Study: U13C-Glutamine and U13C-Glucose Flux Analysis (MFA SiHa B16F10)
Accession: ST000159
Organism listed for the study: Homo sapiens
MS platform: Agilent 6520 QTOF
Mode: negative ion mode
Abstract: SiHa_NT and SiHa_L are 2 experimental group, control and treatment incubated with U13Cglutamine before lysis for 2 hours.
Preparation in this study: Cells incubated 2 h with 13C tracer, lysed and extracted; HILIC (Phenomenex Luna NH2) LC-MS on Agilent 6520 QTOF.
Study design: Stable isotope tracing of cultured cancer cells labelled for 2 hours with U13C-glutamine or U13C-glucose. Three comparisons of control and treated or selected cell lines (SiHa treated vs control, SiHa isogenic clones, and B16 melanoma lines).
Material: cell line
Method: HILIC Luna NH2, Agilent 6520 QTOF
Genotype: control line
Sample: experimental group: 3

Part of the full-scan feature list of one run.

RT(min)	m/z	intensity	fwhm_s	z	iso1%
19.58	276.861	1.1e3	7	-	-
19.58	368.850	1.1e3	7	-	-
19.60	351.952	1.6e3	11	-	-
19.60	146.030	1.3e3	13	-	-
19.62	313.995	2.3e3	23	-	-
19.62	344.026	1.8e3	18	-	-
19.62	432.264	1.1e3	170	-	-
19.63	233.043	1.6e3	12	-	-
19.63	271.098	1.3e3	32	-	-
19.63	484.991	1.3e3	19	-	-
19.63	517.924	1.2e3	20	-	-
19.65	479.973	2.3e3	22	-	-
19.65	170.892	1.3e3	58	-	-
19.67	193.052	1.1e3	10	-	-
19.68	430.827	1.6e3	16	1	32
19.72	250.873	1.7e3	22	-	-
19.72	259.923	1.3e3	11	-	-
19.72	276.868	1.1e3	6	-	-
19.72	484.987	1.1e3	15	-	-
19.73	254.890	2.1e3	28	-	-
19.75	308.883	1.9e3	24	-	-
19.75	146.027	1.3e3	9	-	-
19.75	255.233	1.1e3	36	-	-
19.77	214.913	3.4e3	34	-	-
19.77	330.845	2.0e3	39	-	-
19.77	249.019	1.7e3	4	-	-
19.80	412.821	1.7e3	48	-	-
19.80	318.887	1.1e3	10	-	-
19.82	382.968	2.1e3	8	-	-
19.83	806.986	1.9e3	46	-	-
19.83	254.960	1.7e3	6	-	-
19.83	272.091	1.1e3	48	-	-
19.85	416.269	1.3e3	118	-	-
19.85	230.907	1.2e3	5	-	-
19.85	353.857	1.2e3	30	-	-
19.87	214.910	3.5e3	28	-	-
19.87	368.803	1.5e3	58	-	-
19.87	198.907	1.1e3	35	-	-
19.88	233.043	1.7e3	22	-	-
19.90	371.539	2.5e3	22	-	-
19.92	156.986	2.2e3	12	-	-
19.92	330.846	1.8e3	16	-	-
19.93	382.547	1.7e3	37	-	-
19.93	430.825	1.6e3	12	-	-
19.93	230.909	1.3e3	25	-	-
19.93	247.044	1.2e3	19	-	-
19.93	193.052	1.2e3	12	-	-
19.95	348.838	1.8e3	16	1	21
19.95	193.903	1.4e3	63	-	-
19.95	276.868	1.2e3	13	-	-
19.95	374.851	1.2e3	38	-	-
19.95	318.884	1.1e3	6	-	-
19.97	270.930	3.8e3	5	-	-
19.97	433.294	2.1e3	124	-	-
19.97	880.022	1.7e3	418	-	-
19.97	249.019	1.6e3	10	-	-
20.00	490.796	1.3e3	15	-	-
20.00	271.096	1.2e3	39	-	-
20.02	176.925	3.0e3	54	-	-
20.03	414.864	1.8e3	28	-	-
20.05	348.843	1.5e3	7	-	-
20.05	146.029	1.3e3	12	-	-
20.07	192.950	2.4e3	22	-	-
20.07	285.046	1.6e3	45	-	-
20.07	480.977	1.3e3	30	-	-
20.08	308.835	3.1e3	8	-	-
20.08	345.011	1.4e3	6	-	-
20.12	541.917	1.7e3	21	-	-
20.12	557.889	1.7e3	19	-	-
20.13	350.857	2.7e3	64	-	-
20.13	288.906	1.7e3	13	-	-
20.13	195.032	1.5e3	25	-	-
20.15	254.895	2.0e3	14	-	-
20.17	503.959	2.4e3	20	-	-
20.17	547.928	1.8e3	6	-	-
20.17	410.023	1.1e3	6	-	-
20.18	488.983	2.5e3	27	-	-
20.18	486.987	1.8e3	20	-	-
20.18	322.044	1.6e3	22	-	-
20.18	409.015	1.2e3	30	-	-
20.20	424.977	1.8e3	24	-	-
20.20	392.900	1.3e3	5	-	-
20.20	485.978	1.1e3	10	-	-
20.20	216.914	1.1e3	19	-	-
20.22	257.923	2.2e3	14	-	-
20.22	518.846	1.6e3	13	-	-
20.22	263.477	1.5e3	6	-	-
20.23	542.900	3.6e3	28	-	-
20.23	558.874	3.3e3	26	1	24
20.23	323.029	2.1e3	27	-	-
20.23	521.924	1.8e3	33	-	-
20.23	490.990	1.7e3	17	-	-
20.23	308.882	1.4e3	21	-	-
20.23	249.022	1.3e3	8	-	-
20.23	198.952	1.1e3	28	-	-
20.25	525.935	3.5e3	29	-	-
20.25	524.936	1.4e3	15	-	-
20.25	580.863	1.4e3	27	-	-
20.25	563.895	1.3e3	27	-	-
20.27	526.935	2.3e3	23	-	-
20.27	522.919	1.5e3	25	-	-
20.27	193.048	1.4e3	19	-	-
20.28	489.985	3.1e3	28	-	-
20.28	191.021	1.4e3	12	-	-
20.28	208.069	1.2e3	11	-	-
20.28	328.049	1.1e3	29	-	-
20.30	158.926	3.0e3	38	-	-
20.30	484.967	1.8e3	27	-	-
20.30	177.031	1.3e3	7	-	-
20.30	586.910	1.2e3	6	-	-
20.30	485.980	1.2e3	20	-	-
20.32	504.942	3.7e3	29	-	-
20.32	195.032	2.2e3	81	-	-
20.32	382.550	1.4e3	28	-	-
20.32	503.980	1.4e3	4	-	-
20.32	252.922	1.1e3	15	-	-
20.32	1041.042	1.1e3	33	-	-
20.33	330.898	2.4e3	52	1	23
20.33	440.948	2.2e3	21	-	-
20.33	983.001	1.5e3	123	-	-
20.33	404.000	1.5e3	23	-	-
20.33	693.729	1.4e3	15	2	48
20.35	483.966	3.0e3	30	-	-
20.35	156.985	2.0e3	8	-	-
20.35	509.976	1.6e3	10	-	-
20.35	339.901	1.1e3	9	-	-
20.35	415.872	1.1e3	15	-	-
20.37	392.901	1.9e3	20	-	-
20.37	535.806	1.7e3	14	-	-
20.37	463.976	1.6e3	33	-	-
20.37	486.978	1.4e3	9	-	-
20.37	330.994	1.1e3	40	-	-
20.38	545.943	3.5e3	29	1	45
20.38	318.890	2.0e3	15	-	-
20.38	411.060	1.6e3	18	-	-
20.38	519.849	1.3e3	28	-	-
20.38	356.850	1.2e3	34	-	-
20.38	586.916	1.1e3	5	-	-
20.40	134.047	3.2e3	29	-	-
20.40	528.965	2.3e3	21	-	-
20.40	532.981	2.1e3	21	-	-
20.40	264.004	1.6e3	30	-	-
20.40	177.034	1.5e3	8	-	-
20.40	529.965	1.4e3	13	-	-
20.40	570.945	1.3e3	29	-	-
20.40	344.035	1.2e3	23	-	-
20.40	596.825	1.1e3	31	-	-
20.42	436.970	1.9e3	44	1	30
20.42	503.990	1.6e3	4	-	-
20.42	191.020	1.5e3	32	-	-
20.42	260.912	1.3e3	7	-	-
20.42	693.722	1.2e3	19	2	72
20.42	663.900	1.1e3	19	-	-
20.42	78.960	1.1e3	33	-	-
20.43	431.038	3.8e3	31	1	24
20.43	312.897	2.9e3	47	-	-
20.43	582.901	1.2e3	17	-	-
20.43	193.051	1.1e3	6	-	-
20.45	308.078	3.3e3	173	-	-
20.45	312.985	2.1e3	117	-	-
20.45	272.089	1.9e3	50	-	-
20.45	508.997	1.9e3	22	-	-
20.45	275.881	1.4e3	44	-	-
20.45	351.074	1.4e3	34	-	-
20.45	517.849	1.3e3	20	-	-
20.47	547.941	3.1e3	28	-	-
20.47	603.906	2.3e3	29	-	-
20.47	587.954	1.8e3	26	-	-
20.47	311.471	1.2e3	20	-	-
20.48	661.904	2.0e3	28	1	34
20.48	503.996	1.5e3	13	-	-
20.50	549.951	3.1e3	25	1	38
20.50	546.947	1.6e3	11	-	-
20.50	330.845	1.5e3	19	-	-
20.50	457.833	1.5e3	51	-	-
20.50	552.814	1.4e3	37	1	48
20.50	594.773	1.1e3	37	-	-
20.52	431.833	1.3e3	39	-	-
20.52	265.008	1.1e3	11	-	-
20.53	263.475	2.5e3	27	-	-
20.53	285.097	1.4e3	68	-	-
20.53	424.973	1.2e3	6	-	-
20.53	345.012	1.1e3	19	-	-
20.55	288.909	1.5e3	22	-	-
20.55	415.874	1.4e3	12	-	-
20.55	120.036	1.1e3	41	-	-
20.55	428.841	1.1e3	6	-	-
20.55	275.105	1.1e3	18	-	-
20.57	177.897	1.1e3	15	-	-
20.57	339.896	1.1e3	32	-	-
20.57	252.919	1.1e3	9	-	-
20.58	276.877	1.7e3	19	-	-
20.58	348.847	1.4e3	7	-	-
20.58	275.879	1.2e3	11	-	-
20.58	586.916	1.1e3	20	-	-
20.60	368.851	1.1e3	12	-	-
20.60	458.829	1.1e3	42	-	-
20.62	254.895	2.0e3	15	-	-
20.62	532.985	1.8e3	27	-	-
20.62	332.864	1.3e3	7	-	-
